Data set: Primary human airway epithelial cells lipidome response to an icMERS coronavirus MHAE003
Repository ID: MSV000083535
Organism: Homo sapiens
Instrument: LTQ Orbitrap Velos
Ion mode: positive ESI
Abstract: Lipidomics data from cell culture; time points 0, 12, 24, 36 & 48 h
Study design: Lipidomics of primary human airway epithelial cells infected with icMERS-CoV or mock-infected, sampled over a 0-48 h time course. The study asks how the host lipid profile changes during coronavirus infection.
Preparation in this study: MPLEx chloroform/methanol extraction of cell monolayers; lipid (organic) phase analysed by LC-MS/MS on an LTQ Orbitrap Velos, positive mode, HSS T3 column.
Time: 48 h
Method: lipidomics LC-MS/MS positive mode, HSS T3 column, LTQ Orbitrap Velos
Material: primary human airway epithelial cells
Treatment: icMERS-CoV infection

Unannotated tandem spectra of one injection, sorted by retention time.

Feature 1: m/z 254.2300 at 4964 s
138.129/100;
182.221/84;
152.170/55;
179.224/49;
212.195/36;
154.200/35;
140.164/27;
169.147/22;
195.216/19;
211.226/19

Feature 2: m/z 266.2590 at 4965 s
209.259/100;
167.166/70;
166.210/56;
248.309/32;
208.208/18;
249.236/12;
206.218/9;
113.135/9;
126.130/8;
167.793/6

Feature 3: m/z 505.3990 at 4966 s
487.559/100;
445.486/19;
497.231/18;
447.469/18;
421.329/11;
283.254/9;
461.497/9;
463.382/9;
477.576/7;
417.336/6

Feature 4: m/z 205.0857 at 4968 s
149.025/100;
163.103/95;
187.215/33;
188.170/32;
147.167/29;
177.199/13

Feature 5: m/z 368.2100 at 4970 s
132.163/100

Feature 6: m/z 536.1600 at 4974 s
299.061/100;
476.869/69;
415.036/55;
281.051/55;
149.045/39;
417.856/26;
359.028/16;
167.055/14;
344.976/12;
320.919/11

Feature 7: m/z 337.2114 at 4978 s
277.305/100;
279.322/71;
179.177/26;
253.117/24;
328.315/23;
221.278/23;
151.093/21;
180.147/20;
191.177/15;
223.171/14

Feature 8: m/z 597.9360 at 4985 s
579.527/100;
580.650/97;
537.732/74;
581.580/49;
513.404/47;
539.426/41;
538.555/30;
562.735/23;
491.800/21;
555.581/21

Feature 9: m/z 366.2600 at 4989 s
154.120/100;
348.217/33;
268.297/24;
306.166/21;
284.297/20;
348.051/19;
95.084/17;
216.023/17;
165.883/17;
150.031/16

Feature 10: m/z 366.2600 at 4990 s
306.178/100;
309.290/87;
324.370/66;
282.199/62;
281.298/58;
346.096/58;
295.242/44;
263.313/39;
321.388/36;
351.688/36

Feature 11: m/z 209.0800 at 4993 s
191.103/100;
149.085/87;
167.137/46;
166.175/8;
189.810/6;
125.156/5;
149.953/5;
168.047/4

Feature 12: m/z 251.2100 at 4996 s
233.260/100;
234.293/65;
191.204/28;
193.246/24;
180.187/22;
175.178/13;
177.207/8;
223.162/6;
192.167/6;
181.077/5

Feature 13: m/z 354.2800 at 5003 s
103.084/100;
175.121/56;
337.329/38;
336.389/12;
175.803/5

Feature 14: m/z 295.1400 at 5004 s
278.312/100;
253.309/20;
239.171/13;
179.178/9;
221.213/8;
236.227/8;
149.188/5;
279.273/4

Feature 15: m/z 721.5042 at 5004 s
184.073/100;
185.077/5

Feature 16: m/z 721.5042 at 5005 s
703.891/100;
702.997/94;
184.116/80;
704.882/69;
661.562/68;
595.549/60;
636.206/46;
637.241/34;
678.699/28;
597.730/28

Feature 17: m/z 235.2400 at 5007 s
118.159/100;
138.135/27;
193.191/17;
218.274/8;
175.193/7

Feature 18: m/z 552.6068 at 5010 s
534.816/100;
535.807/36

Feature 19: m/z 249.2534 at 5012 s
132.145/100

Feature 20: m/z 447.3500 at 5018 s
289.162/100;
141.107/61;
431.268/46;
307.275/35;
429.471/35;
235.294/16;
389.426/11;
387.285/10;
430.399/10;
149.071/7

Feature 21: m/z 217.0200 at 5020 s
158.082/100;
129.097/44;
159.070/40;
146.139/30;
176.120/24;
185.018/11;
95.946/6;
176.917/6;
149.168/6;
188.240/5

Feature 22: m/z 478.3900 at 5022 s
419.852/100;
360.838/31;
322.914/31;
304.904/14;
418.856/13;
102.128/9;
123.117/5;
107.967/4

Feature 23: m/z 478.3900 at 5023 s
461.527/100;
459.789/33;
393.464/32;
443.271/27;
417.498/16;
437.384/15;
462.206/14;
267.227/11;
394.441/10;
470.107/10

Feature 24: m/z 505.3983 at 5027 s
445.442/100;
447.461/54;
488.537/43;
497.074/42;
283.235/32;
420.322/25;
486.534/24;
470.271/24;
421.235/22;
469.547/20

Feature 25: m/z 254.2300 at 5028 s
236.298/100;
196.244/73;
237.272/30;
197.192/29;
178.205/20;
179.227/16;
194.209/16;
152.186/12;
180.209/11;
154.170/10

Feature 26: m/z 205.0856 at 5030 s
149.173/100;
163.131/34;
177.041/27;
188.226/17;
164.041/14;
135.090/11;
123.080/10;
147.144/10;
197.131/6

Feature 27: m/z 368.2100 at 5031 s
132.168/100;
326.379/5;
332.678/4

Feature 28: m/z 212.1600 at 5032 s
154.195/100;
194.217/93;
153.163/60;
152.151/49;
195.218/42;
156.125/17;
97.090/5;
98.135/5;
166.181/5

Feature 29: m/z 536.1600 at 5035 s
299.061/100;
476.869/67;
415.036/53;
281.051/53;
149.045/39;
417.856/32;
359.028/16;
167.055/15;
344.976/13;
320.919/11

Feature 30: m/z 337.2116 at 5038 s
318.745/100;
179.197/96;
295.348/51;
252.185/47;
281.342/45;
211.202/36;
139.144/33;
254.008/29;
249.101/26;
189.238/23

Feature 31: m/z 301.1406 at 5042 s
241.291/100;
256.031/60;
198.249/58;
243.219/46;
219.125/22;
242.303/22;
254.037/22;
109.089/20;
218.217/15;
84.901/14

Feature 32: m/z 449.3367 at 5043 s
179.027/100;
123.116/100;
268.963/86;
297.995/73;
95.086/71;
375.138/69;
137.130/68;
111.115/66;
93.945/53

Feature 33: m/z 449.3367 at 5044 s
431.414/100;
389.282/22;
432.452/21;
290.349/12;
405.458/11;
390.218/10;
364.330/10;
255.299/7;
386.324/6;
141.188/6

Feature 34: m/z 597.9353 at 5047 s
580.750/100;
579.581/73;
581.687/47;
513.177/31;
537.470/21;
539.552/20;
562.598/19;
538.774/17;
553.565/13;
466.508/12

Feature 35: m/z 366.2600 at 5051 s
308.324/100;
307.212/69;
282.086/64;
309.174/58;
324.379/51;
322.396/42;
254.218/38;
325.303/35;
243.220/33;
281.282/28

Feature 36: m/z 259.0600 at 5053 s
185.165/100;
162.177/90;
241.275/32;
200.137/22;
217.258/20;
199.248/19;
242.117/15;
128.996/11;
155.082/6;
197.215/5

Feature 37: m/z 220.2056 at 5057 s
202.203/100;
160.192/97;
203.156/44;
161.056/44;
162.151/29;
136.171/19;
150.107/18;
174.107/14;
122.087/13;
110.109/12

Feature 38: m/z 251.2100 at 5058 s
154.135/100;
233.229/31;
194.208/26;
179.197/23;
191.173/22;
234.254/20;
124.134/15;
153.188/13;
180.135/13;
193.212/10

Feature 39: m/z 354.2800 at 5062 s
103.107/100;
175.153/59;
337.372/33

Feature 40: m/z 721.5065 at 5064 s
184.073/100;
185.077/9

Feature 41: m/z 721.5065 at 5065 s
703.864/100;
661.387/80;
702.810/52;
184.094/32;
704.846/31;
663.458/30;
636.435/30;
595.654/29;
580.627/24;
678.534/21

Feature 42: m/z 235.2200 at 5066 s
178.225/100;
138.181/89;
217.193/59;
193.128/56;
132.161/28;
218.253/26;
136.170/14;
179.048/13;
189.177/6;
137.008/6

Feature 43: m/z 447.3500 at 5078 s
149.023/100;
235.141/17;
361.024/12;
343.012/9;
137.131/8;
208.025/8;
420.665/7;
227.042/7;
100.901/6;
328.290/6

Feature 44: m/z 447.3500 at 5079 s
289.252/100;
141.137/72;
429.486/42;
307.340/37;
431.270/36;
430.499/21;
389.238/9;
387.314/8;
235.292/7;
362.274/5

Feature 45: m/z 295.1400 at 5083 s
238.282/100;
277.337/65;
278.325/52;
196.227/30;
181.192/23;
235.243/14;
195.223/13;
237.261/12;
252.261/7;
278.940/5

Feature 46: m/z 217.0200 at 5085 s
173.195/100;
158.167/92;
176.139/80;
174.095/50;
155.028/43;
115.035/35;
143.177/33;
159.111/20;
115.991/18;
198.071/17

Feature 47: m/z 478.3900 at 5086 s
419.852/100;
322.914/30;
360.839/24;
304.903/14;
418.857/10;
102.128/7;
263.899/4

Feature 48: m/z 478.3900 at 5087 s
461.466/100;
459.875/67;
419.411/51;
418.444/48;
393.366/39;
443.439/29;
420.364/28;
394.133/26;
357.368/25;
415.414/24

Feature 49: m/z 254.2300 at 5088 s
236.274/100;
138.138/45;
139.156/27;
178.209/21;
152.170/21;
179.172/15;
212.203/11;
140.179/7;
141.165/7;
180.231/5

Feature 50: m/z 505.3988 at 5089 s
487.562/100;
488.486/22;
445.489/22;
496.956/19;
420.451/19;
447.393/17;
489.318/15;
469.833/10;
421.314/9;
417.310/7

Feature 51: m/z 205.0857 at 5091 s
149.112/100;
163.142/52;
176.975/11;
119.112/9;
164.024/9;
171.108/5

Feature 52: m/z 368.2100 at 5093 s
132.168/100;
308.372/6

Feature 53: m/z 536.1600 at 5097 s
299.061/100;
476.869/69;
415.036/50;
281.051/50;
149.045/39;
417.856/31;
167.055/15;
359.028/15;
344.976/12;
320.919/11

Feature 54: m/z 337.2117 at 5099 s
319.352/100;
295.357/14;
279.320/11;
263.193/10;
237.266/9;
320.167/8;
179.171/6;
309.333/4;
197.204/4;
195.203/4

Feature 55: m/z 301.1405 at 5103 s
283.257/100;
241.159/81;
284.318/61;
202.245/29;
257.079/26;
245.214/23;
219.231/23;
228.142/20;
193.237/19;
137.141/17

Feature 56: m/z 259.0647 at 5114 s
241.216/100;
199.228/87;
185.191/62;
162.199/62;
240.230/49;
200.212/46;
229.290/37;
242.206/31;
217.186/29;
215.191/25

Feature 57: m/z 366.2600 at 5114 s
154.120/100;
268.298/39;
281.116/37;
308.039/23;
162.999/23;
346.245/22;
248.137/21;
220.206/21;
200.804/20;
236.280/19

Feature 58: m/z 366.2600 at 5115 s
349.423/100;
307.376/40;
309.146/24;
338.421/22;
267.911/20;
350.401/16;
256.106/16;
312.226/15;
336.064/13;
292.819/12

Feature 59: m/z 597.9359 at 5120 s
537.992/100;
579.605/42;
580.571/41;
581.623/30;
513.470/29;
539.367/25;
540.507/15;
512.748/9;
522.654/8;
553.503/8

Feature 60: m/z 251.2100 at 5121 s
154.181/100;
191.199/18;
154.820/15;
193.177/8;
209.202/5;
152.054/4

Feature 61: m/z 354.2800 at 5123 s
175.224/100

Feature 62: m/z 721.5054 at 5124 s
184.073/100;
185.076/7

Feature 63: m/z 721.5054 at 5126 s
703.910/100;
704.928/93;
703.180/80;
184.141/72;
595.676/66;
636.415/51;
637.491/50;
661.665/46;
597.790/36;
660.846/35

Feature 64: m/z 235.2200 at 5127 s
178.176/100;
138.109/88;
193.193/65;
118.927/13;
179.097/12;
173.998/12;
180.217/7

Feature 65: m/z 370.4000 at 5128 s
353.348/100;
329.210/28;
285.244/26;
311.293/18;
312.302/18;
296.370/14;
334.297/14;
335.365/11;
313.376/11;
325.239/10

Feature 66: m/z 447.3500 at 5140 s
289.177/100;
141.166/71;
431.221/44;
307.248/31;
429.472/29;
99.111/18;
235.258/10;
430.419/10;
149.033/7;
389.236/7

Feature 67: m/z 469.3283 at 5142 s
469.327/100;
329.171/8;
212.237/2;
296.330/2;
109.101/2;
356.387/2;
268.297/1;
157.086/1;
450.503/1;
111.080/1

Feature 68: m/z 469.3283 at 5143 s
451.506/100;
452.467/56;
427.146/31;
411.324/25;
450.796/21;
329.361/20;
385.374/17;
461.157/16;
409.411/16;
387.331/10

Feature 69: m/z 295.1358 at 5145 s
195.221/100;
198.241/91;
234.890/86;
194.204/29;
224.784/25;
173.125/24;
212.098/23;
157.154/22;
163.994/22;
168.189/21

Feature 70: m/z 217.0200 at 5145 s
217.018/100;
158.947/6;
155.070/6;
173.081/3;
157.934/3;
158.012/2;
111.044/1;
175.985/1;
157.096/1;
98.975/1

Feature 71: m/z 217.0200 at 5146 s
199.224/100;
158.061/60;
176.109/22;
135.103/6;
139.120/6;
161.196/5;
171.201/5;
200.257/4

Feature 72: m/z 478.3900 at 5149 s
419.852/100;
360.838/62;
322.914/39;
263.901/22;
304.904/18;
418.856/17;
281.912/11;
102.128/9;
359.841/6;
167.994/4

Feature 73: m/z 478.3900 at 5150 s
460.543/100;
461.479/71;
393.377/35;
420.240/33;
459.688/22;
419.471/20;
421.087/14;
433.464/13;
437.202/12;
469.410/10

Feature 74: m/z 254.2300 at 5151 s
194.228/100;
154.164/89;
212.219/53;
180.181/45;
155.192/36;
98.129/29;
198.049/24;
169.097/20;
238.150/17;
171.176/15

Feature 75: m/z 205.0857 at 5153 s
148.976/100;
163.093/57;
187.106/20;
147.072/10;
188.031/9;
161.211/9;
161.869/5

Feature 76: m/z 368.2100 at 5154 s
308.372/100;
310.241/61;
340.738/26;
338.276/21;
326.355/20;
115.143/19;
252.157/16;
352.424/15;
309.340/15;
165.942/13

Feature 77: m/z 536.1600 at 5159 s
299.061/100;
476.869/61;
281.051/53;
415.036/51;
149.045/43;
417.856/32;
359.028/15;
167.055/15;
344.976/12;
320.919/11

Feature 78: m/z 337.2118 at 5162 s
279.309/100;
294.963/100;
253.170/89;
278.313/54;
123.154/52;
167.170/51;
252.124/50;
292.992/43;
125.141/42;
261.781/40

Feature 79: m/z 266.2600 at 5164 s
248.296/100;
140.166/55;
249.312/45;
152.195/41;
181.060/39;
210.089/30;
231.025/4

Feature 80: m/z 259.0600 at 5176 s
185.163/100;
241.288/83;
242.298/51;
229.247/50;
217.180/29;
200.242/20;
223.255/14;
196.155/10;
173.100/8;
216.268/8

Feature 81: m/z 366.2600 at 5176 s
154.119/100;
268.298/61;
284.291/60;
330.202/24;
320.287/20;
327.058/18;
99.021/17;
308.323/17;
242.149/15;
242.954/15

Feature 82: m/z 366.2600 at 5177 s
349.373/100;
307.383/33;
308.286/33;
306.304/32;
309.157/30;
347.683/29;
322.974/24;
154.137/19;
338.311/18;
324.361/18

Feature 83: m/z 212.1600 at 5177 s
140.167/100;
152.084/51;
126.112/45;
153.182/41;
114.141/25;
156.061/14;
167.138/13;
126.952/7;
141.172/6;
136.180/5

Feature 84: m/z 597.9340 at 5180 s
580.664/100;
537.772/97;
579.761/95;
581.674/81;
513.275/45;
539.673/30;
538.558/26;
554.534/19;
535.572/19;
508.811/15

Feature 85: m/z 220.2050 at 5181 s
203.183/100;
202.236/53;
164.123/48;
157.168/27;
162.167/26;
149.077/22;
211.057/20;
175.113/19;
174.203/15;
205.195/10

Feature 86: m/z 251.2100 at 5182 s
234.284/100;
153.192/64;
139.166/62;
152.167/26;
138.125/16;
125.111/15;
205.194/13;
175.180/13;
178.160/11;
177.211/11

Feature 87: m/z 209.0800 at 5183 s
191.169/100;
149.101/85;
167.078/38;
152.201/25

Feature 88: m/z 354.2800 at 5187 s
175.182/100;
337.415/58;
296.301/4;
294.356/4

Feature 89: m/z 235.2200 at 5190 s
193.196/100;
132.174/54;
123.079/13;
137.039/10;
151.126/10;
207.228/8;
111.144/5;
112.900/4;
119.127/4

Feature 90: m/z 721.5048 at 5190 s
184.072/100;
185.078/4;
595.332/4;
469.193/4

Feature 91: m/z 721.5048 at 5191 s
184.102/100;
703.877/87;
704.941/81;
595.599/81;
703.155/81;
663.369/75;
636.176/59;
637.079/49;
661.747/48;
686.754/36

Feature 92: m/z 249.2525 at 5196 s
132.114/100;
118.188/30;
132.734/11;
231.309/4

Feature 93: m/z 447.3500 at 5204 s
289.273/100;
141.166/77;
431.281/39;
307.241/36;
389.409/7;
288.153/7;
362.206/6;
149.118/6;
387.322/6;
428.752/5

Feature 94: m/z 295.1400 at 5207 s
220.214/100;
179.194/85;
259.293/58;
209.268/46;
267.307/39;
236.225/39;
224.278/25;
149.157/24;
137.088/23;
126.043/23

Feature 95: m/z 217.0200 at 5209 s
157.146/100;
199.228/77;
155.195/30;
158.052/20;
176.139/19;
173.214/13;
200.223/11;
114.122/11;
115.141/8;
127.141/8

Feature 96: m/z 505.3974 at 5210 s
487.589/100;
488.432/31;
420.330/30;
497.125/30;
447.324/26;
445.431/25;
469.652/24;
421.223/20;
463.357/10;
283.232/9

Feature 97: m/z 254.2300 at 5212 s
237.295/100;
138.122/76;
194.222/67;
139.182/64;
179.233/44;
212.261/39;
180.194/20;
155.176/19;
238.089/12;
150.827/7

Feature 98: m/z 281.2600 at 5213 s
263.297/100;
264.329/48;
224.281/45;
207.171/40;
180.216/19;
245.254/16;
206.247/16;
167.155/15;
221.266/15;
151.136/11

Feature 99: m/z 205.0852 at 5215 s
149.072/100;
148.174/21;
164.184/15;
177.221/14;
121.124/8;
176.166/7;
131.151/5;
178.030/5

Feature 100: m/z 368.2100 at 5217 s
308.306/100;
310.231/64;
283.200/49;
333.401/29;
241.292/25;
114.045/24;
281.290/22;
287.218/22;
271.224/22;
323.396/22
